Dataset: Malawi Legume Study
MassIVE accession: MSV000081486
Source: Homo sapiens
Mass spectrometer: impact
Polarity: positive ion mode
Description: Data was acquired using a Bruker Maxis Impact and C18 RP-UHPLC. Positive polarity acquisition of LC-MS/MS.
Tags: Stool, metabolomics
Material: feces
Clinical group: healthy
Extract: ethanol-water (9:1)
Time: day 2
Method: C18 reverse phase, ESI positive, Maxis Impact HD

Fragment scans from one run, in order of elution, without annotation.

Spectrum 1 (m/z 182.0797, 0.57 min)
182.0810 100
159.9713 28
113.9635 22
97.9668 16
147.0456 11
95.9716 10
122.0592 10
123.0415 9
160.0599 8
136.0780 8
175.9940 7
129.0977 7
84.9625 7
139.0267 6
148.0361 6
158.0866 6
156.1123 6
131.0619 5
164.9492 5
171.0041 5
174.0479 5
137.0963 5
142.9620 5
157.9757 5
166.0478 4
138.9251 4
119.0544 4

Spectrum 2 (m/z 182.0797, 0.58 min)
182.0789 100
148.0423 17
159.9718 13
170.9709 12
177.9872 10
101.0092 9
113.9637 8
122.0643 8
110.0707 7
150.9496 7
97.9688 7
98.9685 7
111.9692 6
165.0564 6
171.0131 6
176.9827 6
84.9598 6
137.0956 6
139.0996 6
136.9550 5
142.0527 5
147.0413 5
158.9139 5
178.0854 5
131.9762 5
111.0464 5
136.0791 5

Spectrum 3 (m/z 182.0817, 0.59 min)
182.0820 100
159.9708 36
122.0597 27
136.0797 17
96.9719 13
113.9636 11
141.9586 11
168.0620 10
97.9686 10
93.0693 8
137.0164 8
131.9736 8
105.9611 7
83.0188 7
140.9838 7
98.9749 7
143.0214 7
164.9869 7
111.0595 6
129.9800 6
133.0325 6
127.9937 6
117.9774 6
123.0809 6
177.9808 5

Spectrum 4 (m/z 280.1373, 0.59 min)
132.0668 100
120.0823 66
150.0597 23
182.0792 11
86.0607 11
133.0331 9
143.1175 8
143.0831 7
121.0840 7
136.0768 7
180.0643 7
280.1356 6
133.0734 6
84.0447 6
123.0800 4
114.0518 4
171.0775 4
262.0807 4
152.0544 4
235.1473 3
130.0514 3
242.1143 3
195.1138 3
104.0357 3
130.1067 3
226.0823 3
168.0583 2
189.0919 2
222.1281 2
119.0875 2
151.0615 2
264.0988 2
275.9227 2
83.0860 2
104.0565 2
139.0910 2

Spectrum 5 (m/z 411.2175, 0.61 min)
411.2187 100
155.0822 85
127.0864 22
339.1652 17
177.0612 12
171.0804 11
325.1491 11
402.2073 11
266.0527 10
334.1782 10
340.1703 10
234.1152 10
249.1571 10
294.1837 10
400.2133 9
198.1305 9
409.6768 9
255.1416 8
166.0835 8
202.9919 8
215.0944 8
250.1689 8
320.1738 8
370.2102 8
187.0059 8
346.1547 8
81.0290 8
131.1061 8
200.9731 8
311.1068 8
286.0134 7
311.0104 7
334.0284 7
357.2318 7
388.9929 7
393.1156 7

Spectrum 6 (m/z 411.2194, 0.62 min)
127.0870 100
155.0827 73
411.2147 62
409.1455 29
255.1425 22
334.1768 17
383.2019 14
288.1764 14
333.0752 14
393.1720 13
355.1461 13
383.7033 12
100.0752 12
296.1026 12
402.7192 12
122.0598 12
388.2712 11
268.1182 11
291.1073 11
311.0867 11
246.0385 10
319.3607 10
319.8790 10
378.0482 10
408.6570 10
329.1999 10
395.2163 10
398.1391 10
159.0748 9
371.3821 9
382.7191 9
158.0925 9
227.2875 9
384.2238 9
269.1360 9
363.1076 9

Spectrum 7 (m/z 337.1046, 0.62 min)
337.1042 100
189.0900 25
120.0814 18
189.0679 10
294.1336 7
131.0032 7
209.9732 7
317.8617 6
331.2153 6
185.0100 6
157.0932 6
174.9924 6
177.0040 6
275.0966 6
321.1563 5
136.0755 5
184.0980 5
310.9168 5
195.0717 5
171.0884 5
313.1498 5
316.1155 5
247.9038 4
148.9987 4
292.2336 4
303.0942 4
110.0734 4
114.0558 4
171.0079 4
235.0271 4
312.9799 4
122.0712 4
161.0613 4
237.0418 4
334.9238 4
149.0473 4

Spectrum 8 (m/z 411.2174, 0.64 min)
155.0814 100
411.2212 73
127.0884 72
268.1333 22
382.7089 17
375.1541 15
400.2308 13
409.1490 11
255.1541 10
357.1417 9
393.1592 9
325.1417 8
368.2023 8
226.1245 7
234.1116 7
310.0885 7
331.9782 7
353.0547 7
156.0829 7
363.1065 7
193.0282 6
213.0909 6
229.9382 6
308.0834 6
331.1553 6
307.9589 6
163.1408 6
244.0869 6
337.2083 6
386.7039 6
84.0428 6
251.9458 6
255.9223 6
235.1089 6
355.2323 6
312.1669 5

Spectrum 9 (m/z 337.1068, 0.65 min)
337.1072 100
190.0920 11
319.6623 11
120.0792 9
301.6747 8
189.0908 7
233.1759 7
230.0972 7
266.1166 7
196.0282 6
237.0899 5
262.1181 5
276.0742 5
331.2277 5
117.0600 5
255.0885 5
176.1053 5
236.0792 5
300.0356 5
324.8005 5
137.0771 4
219.0177 4
275.1585 4
291.9643 4
276.0025 4
299.0965 4
317.9336 4
131.0007 4
245.0360 4
301.0688 4
239.0785 4
241.8120 4
262.9958 4

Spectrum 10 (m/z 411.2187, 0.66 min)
127.0871 100
411.2225 99
155.0821 79
383.2104 26
409.1443 26
334.1814 21
171.0791 20
141.1028 14
382.7161 14
312.1564 14
255.1439 12
230.1524 12
402.7235 12
359.2649 12
181.1015 12
402.2061 11
143.0834 11
115.0927 10
234.1184 10
268.1293 10
286.1197 10
310.1905 10
144.0839 9
238.9916 9
255.0896 9
156.0876 9
217.0579 9
376.1544 9
86.0592 8
251.1344 8
166.0543 8
304.1519 8
392.1428 8
211.9742 8
170.0942 7
174.0688 7

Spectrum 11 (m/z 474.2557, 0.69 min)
474.2554 100
309.1389 17
189.0915 16
191.1042 15
284.1838 15
351.8604 11
344.3781 11
330.1268 10
440.1848 10
132.0758 10
426.7572 10
319.8043 10
363.6604 10
464.1836 10
439.2427 9
86.0610 8
172.0725 8
194.0889 8
353.9165 8
371.1954 8
382.0798 8
137.0261 8
171.0753 8
199.1065 8
305.0111 8
328.1045 8
159.0842 8
209.0252 8
297.9361 8
349.1446 8
362.1837 8
372.6620 8
379.0334 8
414.9269 8
457.2198 8
321.1990 8

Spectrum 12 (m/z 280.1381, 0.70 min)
132.0666 100
120.0819 99
150.0583 27
136.0765 27
86.0606 12
121.0895 10
280.1383 7
235.1482 6
262.0794 6
133.0307 6
143.0844 6
116.0774 5
140.0275 5
168.0680 5
259.1105 4
253.1410 4
84.1045 4
216.9801 4
148.9892 4
102.0297 4
191.1128 4
86.0963 4
149.0173 4
168.0998 4
259.8757 4
154.1220 3
211.1486 3
234.1150 3
121.0663 3
169.1303 3
132.0434 3
100.0773 3
261.0926 3
133.0721 3
183.1143 3
215.1450 3
